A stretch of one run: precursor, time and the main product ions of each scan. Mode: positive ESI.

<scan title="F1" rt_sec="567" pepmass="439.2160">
<MZ>357.147 410.202 411.222 358.156 383.185 177.117 283.178 89.057 410.223 384.187 318.193 411.208 355.162 133.081 105.075 168.024 239.152 177.108 262.135 350.178 158.028 213.114 252.280 399.168 195.127 205.098 393.170 185.895</MZ>
<RelativeIntensity>1.00 0.43 0.16 0.14 0.11 0.10 0.10 0.09 0.08 0.08 0.07 0.07 0.06 0.05 0.05 0.05 0.05 0.04 0.04 0.04 0.04 0.04 0.04 0.04 0.04 0.04 0.04 0.04</RelativeIntensity>
</scan>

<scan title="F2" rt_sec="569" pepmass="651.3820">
<MZ>373.121 184.079 318.055 575.148 592.186 437.362 459.334 183.177 215.051 529.872 615.352 523.228 533.356 184.068 93.074 334.289 632.679 113.056 358.148 418.238 475.298 542.649 558.789 589.395 177.118 288.163 317.205 553.251</MZ>
<RelativeIntensity>1.00 0.76 0.70 0.67 0.67 0.61 0.59 0.57 0.52 0.52 0.52 0.50 0.50 0.48 0.46 0.46 0.46 0.43 0.43 0.43 0.43 0.43 0.43 0.43 0.41 0.41 0.41 0.41</RelativeIntensity>
</scan>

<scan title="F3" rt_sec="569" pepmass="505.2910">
<MZ>460.218 203.107 333.211 465.210 465.324 417.154 140.942 274.286 461.280 97.074 246.128 423.814 437.378 503.323 436.991 465.099 465.237 318.835 343.233 207.027 383.109 81.068 163.067 317.202 417.220 441.346</MZ>
<RelativeIntensity>1.00 0.97 0.97 0.97 0.97 0.90 0.87 0.87 0.83 0.80 0.80 0.80 0.77 0.77 0.70 0.70 0.70 0.67 0.67 0.63 0.63 0.60 0.60 0.60 0.60 0.60</RelativeIntensity>
</scan>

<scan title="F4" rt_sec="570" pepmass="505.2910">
<MZ>440.270 474.125 400.181 465.208 167.020 464.245 367.126 389.060 470.343 307.161 315.864 360.151 220.930 388.332 296.165 424.145 179.100 445.230 489.236 232.032 323.084 247.047 251.036 268.960 367.180 375.201</MZ>
<RelativeIntensity>1.00 0.90 0.78 0.67 0.60 0.53 0.40 0.40 0.40 0.38 0.38 0.38 0.37 0.37 0.35 0.35 0.33 0.33 0.33 0.32 0.32 0.30 0.30 0.30 0.30 0.30</RelativeIntensity>
</scan>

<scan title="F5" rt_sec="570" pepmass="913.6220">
<MZ>913.613 612.377 887.794 745.324 809.987 403.151 437.258 599.824 441.205 809.387 318.158 518.180 439.155 639.821 837.763 692.651 797.946 297.228 481.300 579.315 764.990 767.384 872.444</MZ>
<RelativeIntensity>1.00 0.33 0.33 0.28 0.23 0.23 0.23 0.18 0.17 0.17 0.15 0.15 0.14 0.13 0.13 0.12 0.12 0.11 0.11 0.11 0.11 0.11 0.11</RelativeIntensity>
</scan>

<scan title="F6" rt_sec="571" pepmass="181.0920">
<MZ>98.963 98.976 98.956 165.079 57.937 165.069 95.051 153.081 125.967 57.931 80.018 79.051</MZ>
<RelativeIntensity>1.00 0.22 0.14 0.13 0.12 0.12 0.09 0.07 0.06 0.05 0.05 0.05</RelativeIntensity>
</scan>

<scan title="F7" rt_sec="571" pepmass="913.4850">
<MZ>913.480 841.847 666.176 904.327 686.094 904.802 868.203 211.172 432.432 673.318 686.279 643.157 413.690 558.277 832.245 431.966 899.442</MZ>
<RelativeIntensity>1.00 0.03 0.02 0.02 0.02 0.02 0.01 0.01 0.01 0.01 0.01 0.01 0.01 0.01 0.01 0.01 0.01</RelativeIntensity>
</scan>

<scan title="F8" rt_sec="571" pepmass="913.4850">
<MZ>913.477 875.430 120.084 190.093 762.109 828.753 578.055 685.518 896.635 786.416 710.872 133.084 522.285 113.054 441.215 747.711 878.402 152.104 691.295 728.973 644.771 598.280 658.022 856.452 906.797 254.939 870.292 105.950</MZ>
<RelativeIntensity>1.00 0.03 0.02 0.02 0.02 0.01 0.01 0.01 0.01 0.01 0.01 0.01 0.01 0.01 0.01 0.01 0.01 0.01 0.01 0.01 0.01 0.01 0.01 0.01 0.01 0.01 0.01 0.01</RelativeIntensity>
</scan>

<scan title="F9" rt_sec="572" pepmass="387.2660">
<MZ>387.268 344.275 265.074 123.039 252.181 198.083 310.157 130.037 135.074 347.216 305.895 175.150 346.237 137.042 211.139 237.041 319.228 199.112 301.186 113.023 122.097 125.095 185.151 207.132 216.176</MZ>
<RelativeIntensity>1.00 0.98 0.88 0.72 0.72 0.66 0.66 0.64 0.64 0.64 0.61 0.58 0.58 0.56 0.53 0.53 0.53 0.50 0.50 0.48 0.48 0.48 0.48 0.48 0.48</RelativeIntensity>
</scan>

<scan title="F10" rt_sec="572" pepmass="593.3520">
<MZ>239.118 459.233 319.225 411.224 360.227 299.897 506.064 516.418 572.322 162.125 335.118 224.113 295.165 377.226 472.116 549.330 366.286 133.081 391.177 411.697 460.256 577.072</MZ>
<RelativeIntensity>1.00 0.91 0.69 0.67 0.60 0.55 0.52 0.52 0.52 0.50 0.50 0.48 0.48 0.48 0.48 0.48 0.45 0.43 0.43 0.43 0.43 0.43</RelativeIntensity>
</scan>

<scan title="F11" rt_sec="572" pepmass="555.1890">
<MZ>89.059 133.084 157.105 177.115 94.037 538.241 203.064 251.064 223.136 439.303 465.253 239.246 514.314 388.085 395.027 252.130 215.142 469.219 85.101 152.063 327.137 371.237 451.995 155.009 345.210 279.093 295.209 301.322</MZ>
<RelativeIntensity>1.00 0.98 0.95 0.95 0.71 0.71 0.69 0.56 0.49 0.49 0.47 0.44 0.44 0.41 0.41 0.39 0.36 0.36 0.34 0.34 0.34 0.34 0.34 0.32 0.32 0.31 0.31 0.31</RelativeIntensity>
</scan>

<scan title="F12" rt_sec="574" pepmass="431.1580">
<MZ>311.299 312.298 312.317 226.271 350.174 164.037 361.982 138.077 346.176 373.204 111.125 184.026 256.161 321.215 175.872 304.800 305.152 313.300 321.936 349.144 287.164 307.241 320.269 88.994</MZ>
<RelativeIntensity>1.00 0.99 0.13 0.07 0.07 0.06 0.06 0.06 0.06 0.06 0.05 0.05 0.05 0.05 0.05 0.05 0.05 0.05 0.05 0.05 0.05 0.05 0.05 0.05</RelativeIntensity>
</scan>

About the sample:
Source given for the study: cover crops
Preparation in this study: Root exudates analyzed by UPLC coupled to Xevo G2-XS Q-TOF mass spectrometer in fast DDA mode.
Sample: material: root exudate
Data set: CoverCrop RootExudates LCMS/MS DDA
